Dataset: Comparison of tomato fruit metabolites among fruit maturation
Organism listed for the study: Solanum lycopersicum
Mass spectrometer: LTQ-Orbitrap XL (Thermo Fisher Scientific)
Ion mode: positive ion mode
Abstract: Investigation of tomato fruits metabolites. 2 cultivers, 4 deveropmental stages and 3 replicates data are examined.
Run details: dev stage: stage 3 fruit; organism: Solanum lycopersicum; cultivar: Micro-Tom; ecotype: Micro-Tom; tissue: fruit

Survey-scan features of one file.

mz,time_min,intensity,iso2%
131.049,9.04,4.5e4,-
446.111,9.07,8.6e4,-
407.191,9.07,5.4e4,-
327.305,9.07,4.8e4,-
424.218,9.12,1.6e5,-
245.138,9.15,7.1e4,-
353.144,9.15,6.8e4,-
370.171,9.17,2.8e5,-
147.044,9.20,1.7e5,-
165.055,9.22,2.6e5,-
180.102,9.22,8.9e4,-
381.026,9.22,5.9e4,-
298.212,9.24,2.2e5,-
619.250,9.24,1.1e5,-
309.097,9.24,7.4e4,-
380.019,9.24,6.6e4,-
182.081,9.24,4.5e4,-
349.089,9.27,6.2e4,-
183.031,9.27,5.1e4,-
390.901,9.27,4.5e4,-
371.072,9.27,4.4e4,-
506.187,9.27,4.3e4,-
344.142,9.29,6.2e4,-
344.124,9.29,5.7e4,-
372.165,9.29,5.0e4,-
294.147,9.29,4.4e4,-
806.271,9.32,5.0e4,-
493.155,9.34,1.3e5,-
244.118,9.34,5.5e4,-
345.154,9.37,6.3e4,-
325.113,9.39,1.8e5,-
183.102,9.39,1.5e5,-
450.160,9.39,5.0e4,-
531.171,9.39,4.4e4,-
398.202,9.45,5.9e4,-
516.230,9.45,4.6e4,-
198.790,9.45,4.3e4,-
448.194,9.48,2.2e5,-
442.101,9.48,1.2e5,-
420.186,9.48,8.9e4,-
194.081,9.51,3.5e5,-
276.181,9.51,1.3e5,-
173.081,9.51,8.3e4,-
241.107,9.51,4.4e4,-
792.292,9.54,2.8e5,8
438.233,9.54,2.0e5,-
293.161,9.54,4.6e4,-
352.160,9.57,3.1e5,-
362.145,9.57,1.4e5,-
664.292,9.57,5.1e4,-
355.102,9.57,5.1e4,-
155.070,9.57,4.9e4,-
325.092,9.60,2.9e5,-
153.127,9.60,1.8e5,-
351.201,9.60,1.0e5,-
171.138,9.60,9.7e4,-
333.191,9.60,4.7e4,-
534.182,9.60,4.5e4,-
413.141,9.66,2.5e5,-
281.099,9.66,4.5e4,-
648.250,9.66,4.3e4,-
181.050,9.69,3.7e5,-
343.102,9.69,3.5e5,-
163.039,9.69,1.6e5,-
360.129,9.69,1.3e5,-
685.197,9.69,6.6e4,-
343.343,9.69,6.3e4,-
172.175,9.72,1.5e5,-
568.260,9.72,1.3e5,-
163.662,9.72,9.2e4,-
302.123,9.75,1.9e5,-
285.097,9.75,1.3e5,-
379.136,9.75,7.0e4,-
274.165,9.75,5.8e4,-
436.218,9.75,5.0e4,-
475.192,9.78,1.4e5,-
390.176,9.78,6.8e4,-
198.792,9.81,5.4e4,-
522.182,9.81,4.3e4,-
822.303,9.83,2.8e5,12
177.055,9.83,2.3e5,-
392.191,9.83,1.9e5,-
323.160,9.83,7.1e4,-
251.149,9.83,6.4e4,-
433.170,9.83,5.4e4,-
193.050,9.83,4.4e4,-
532.250,9.85,3.9e5,-
198.097,9.85,2.7e5,-
166.086,9.85,1.9e5,-
238.071,9.85,7.3e4,-
180.087,9.88,3.4e5,-
128.071,9.88,1.4e5,-
104.071,9.88,1.1e5,-
230.139,9.88,1.0e5,-
257.186,9.88,7.2e4,-
255.159,9.88,6.0e4,-
113.023,9.88,5.6e4,-
450.197,9.88,5.5e4,-
718.201,9.88,4.8e4,-
131.034,9.88,4.7e4,-
374.145,9.90,3.9e5,-
163.060,9.90,3.5e5,-
195.065,9.90,3.2e5,-
230.102,9.90,2.9e5,-
212.092,9.90,2.1e5,-
398.202,9.90,2.0e5,-
204.087,9.90,1.7e5,-
254.102,9.90,9.6e4,-
325.113,9.90,9.4e4,-
161.044,9.90,8.4e4,-
377.108,9.90,7.8e4,-
237.087,9.90,7.6e4,-
223.118,9.90,7.5e4,-
224.055,9.90,7.1e4,-
115.039,9.90,6.9e4,-
420.186,9.90,6.9e4,-
414.045,9.90,6.4e4,-
179.070,9.90,5.7e4,-
280.995,9.90,5.5e4,-
130.526,9.90,5.3e4,-
279.988,9.90,5.2e4,-
206.045,9.90,4.7e4,-
150.020,9.90,4.5e4,-
359.134,9.93,7.0e4,-
197.081,9.95,1.1e5,-
600.286,9.98,5.5e4,-
307.092,10.04,5.4e4,-
346.222,10.04,4.4e4,-
368.156,10.04,4.3e4,-
327.107,10.06,3.7e5,-
163.060,10.06,3.5e5,-
379.038,10.06,3.5e5,-
198.097,10.06,2.7e5,-
344.134,10.06,2.1e5,-
166.086,10.06,1.9e5,-
224.055,10.06,9.4e4,-
104.071,10.06,8.9e4,-
325.113,10.06,8.6e4,-
161.044,10.06,8.3e4,-
147.044,10.06,7.6e4,-
248.113,10.06,6.9e4,-
806.308,10.06,6.8e4,-
125.023,10.06,5.5e4,-
150.020,10.06,5.0e4,-
130.526,10.06,4.6e4,-
204.087,10.09,2.3e5,-
237.087,10.09,9.1e4,-
388.160,10.09,8.9e4,-
385.092,10.09,8.1e4,-
123.055,10.09,6.3e4,-
212.092,10.11,2.3e5,-
258.170,10.11,1.1e5,-
191.070,10.11,9.4e4,-
238.071,10.11,7.8e4,-
223.118,10.11,7.1e4,-
216.123,10.11,5.8e4,-
251.034,10.11,5.4e4,-
182.081,10.11,4.4e4,-
478.228,10.14,7.0e4,-
566.281,10.17,8.1e4,-
244.118,10.20,2.0e5,-
502.239,10.20,1.6e5,-
193.086,10.20,1.5e5,-
366.177,10.20,1.3e5,-
390.176,10.23,1.7e5,-
153.127,10.26,1.1e5,-
351.201,10.26,8.4e4,-
483.244,10.26,6.3e4,-
333.191,10.26,5.7e4,-
313.139,10.26,4.8e4,-
171.138,10.26,4.3e4,-
510.182,10.29,1.7e5,-
353.087,10.29,7.9e4,-
238.071,10.29,7.2e4,-
325.113,10.29,5.8e4,-
192.066,10.29,4.7e4,-
230.102,10.34,3.2e5,-
143.034,10.34,1.9e5,-
254.102,10.34,1.2e5,-
224.055,10.34,9.3e4,-
588.077,10.34,8.2e4,-
146.081,10.34,8.1e4,-
161.045,10.34,7.6e4,-
104.071,10.34,7.1e4,-
236.092,10.34,6.2e4,-
206.045,10.34,6.0e4,-
559.124,10.34,5.7e4,-
327.335,10.34,5.6e4,-
186.076,10.34,4.3e4,-
181.050,10.36,9.9e4,-
355.080,10.36,5.6e4,-
394.243,10.36,5.5e4,-
411.162,10.38,7.5e4,-
439.055,10.38,4.7e4,-
355.065,10.38,4.3e4,-
131.086,10.41,1.9e5,-
794.381,10.41,1.6e5,-
434.238,10.41,1.3e5,-
454.019,10.41,1.2e5,-
455.027,10.41,8.4e4,-
